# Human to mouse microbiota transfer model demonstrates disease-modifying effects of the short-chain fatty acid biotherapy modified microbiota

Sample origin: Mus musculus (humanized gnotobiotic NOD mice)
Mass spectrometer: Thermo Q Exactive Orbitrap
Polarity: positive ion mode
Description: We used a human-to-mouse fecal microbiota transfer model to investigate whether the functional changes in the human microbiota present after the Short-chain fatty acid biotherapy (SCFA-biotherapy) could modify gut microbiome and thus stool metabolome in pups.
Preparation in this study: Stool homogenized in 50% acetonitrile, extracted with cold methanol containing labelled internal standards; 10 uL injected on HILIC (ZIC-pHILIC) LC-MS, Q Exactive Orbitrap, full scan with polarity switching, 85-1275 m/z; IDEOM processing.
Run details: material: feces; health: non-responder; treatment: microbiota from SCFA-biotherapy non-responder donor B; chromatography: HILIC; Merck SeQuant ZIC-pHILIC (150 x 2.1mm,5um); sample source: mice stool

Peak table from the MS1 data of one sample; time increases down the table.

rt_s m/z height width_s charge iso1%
819 318.1309 2.7e6 76 - -
819 360.2249 1.2e6 13 - -
820 335.1622 2.0e6 14 - -
820 346.1976 1.9e6 21 - -
820 326.1716 1.2e6 14 - -
821 164.0923 2.9e6 23 - -
821 384.2132 1.8e6 16 - -
821 417.1871 1.7e6 26 - -
822 184.0724 1.9e6 24 - -
822 240.0982 1.8e6 32 - -
822 367.1882 1.4e6 16 - -
822 401.1960 1.3e6 26 2 35
823 218.1142 1.6e6 12 - -
823 212.0414 1.5e6 15 - -
823 288.1206 1.2e6 33 - -
823 140.0346 5.1e6 32 - -
823 214.0718 3.7e6 36 - -
823 245.1249 2.5e6 19 - -
823 169.0742 2.2e6 17 - -
823 150.0766 2.1e6 15 - -
823 332.5624 1.3e6 11 - -
823 145.1088 1.2e6 57 - -
823 328.1389 1.1e6 15 - -
823 360.0707 1.0e6 20 - -
824 248.1247 2.7e6 15 - -
824 95.0603 1.9e6 21 - -
824 210.0404 1.8e6 15 - -
824 138.0553 1.8e6 17 - -
824 458.1882 1.1e6 31 - -
824 287.0882 1.1e6 12 - -
825 378.1769 3.7e6 24 - -
825 168.0537 1.3e6 15 - -
825 664.1168 1.3e6 20 - -
825 294.1819 1.2e6 11 - -
825 168.0890 1.2e6 7 - -
826 260.1722 1.9e6 16 - -
826 132.0659 1.5e6 21 - -
826 168.1036 1.1e6 12 - -
827 264.0720 4.8e6 19 - -
827 286.0540 4.5e6 22 - -
827 376.1726 1.9e6 16 - -
827 170.0819 1.6e6 21 - -
827 168.0624 1.4e6 16 - -
828 365.1063 1.9e6 64 - -
828 375.1766 1.6e6 21 - -
828 300.1674 1.5e6 17 - -
829 187.1083 2.2e6 18 - -
831 226.0714 4.4e6 52 1 14
831 388.1600 1.7e6 21 - -
831 314.1370 1.5e6 15 - -
832 304.1376 1.8e6 15 - -
832 254.1135 1.5e6 29 - -
833 351.2284 1.2e6 29 - -
833 294.1055 2.7e6 15 - -
833 302.1221 1.1e6 26 - -
834 134.0815 4.4e6 24 - -
834 132.1023 3.4e6 15 - -
834 421.1824 3.2e6 17 1 18
834 316.1502 3.2e6 18 1 19
834 173.0927 1.5e6 15 - -
834 476.2359 1.3e6 41 - -
834 403.1938 1.2e6 10 - -
835 148.0972 3.9e6 17 - -
835 192.0872 3.8e6 15 - -
835 322.1766 2.9e6 16 - -
835 313.1763 2.4e6 15 - -
835 227.1397 1.2e6 15 - -
835 398.1941 1.0e6 15 - -
836 278.0641 3.7e6 28 1 14
836 191.1033 2.9e6 14 - -
836 274.1880 2.4e6 16 - -
836 178.1080 1.8e6 14 - -
836 307.1017 1.8e6 64 - -
836 230.1139 1.3e6 15 - -
836 358.1342 1.2e6 19 - -
837 217.0690 4.8e6 15 - -
837 417.1964 3.5e6 24 1 24
837 258.1335 2.4e6 29 - -
837 205.0690 2.2e6 12 - -
837 283.1648 1.4e6 25 - -
837 471.1919 1.1e6 33 - -
837 362.2084 1.0e6 22 - -
838 90.0551 4.2e6 15 - -
839 373.1728 4.7e6 31 1 18
840 232.1185 4.2e6 16 - -
840 322.1391 1.7e6 15 - -
840 300.1923 1.5e6 17 - -
841 434.2256 2.2e6 28 - -
841 387.1884 1.1e6 7 - -
842 344.1558 2.3e6 46 - -
842 393.1505 1.8e6 21 - -
842 162.1130 1.6e6 13 - -
842 314.1238 1.4e6 19 - -
843 208.6114 3.6e6 22 2 23
843 226.0827 1.6e6 18 - -
843 319.1632 1.5e6 24 - -
843 382.1974 1.1e6 32 - -
844 368.1560 2.9e6 26 - -
844 492.2271 1.2e6 16 - -
844 218.1031 3.4e6 20 - -
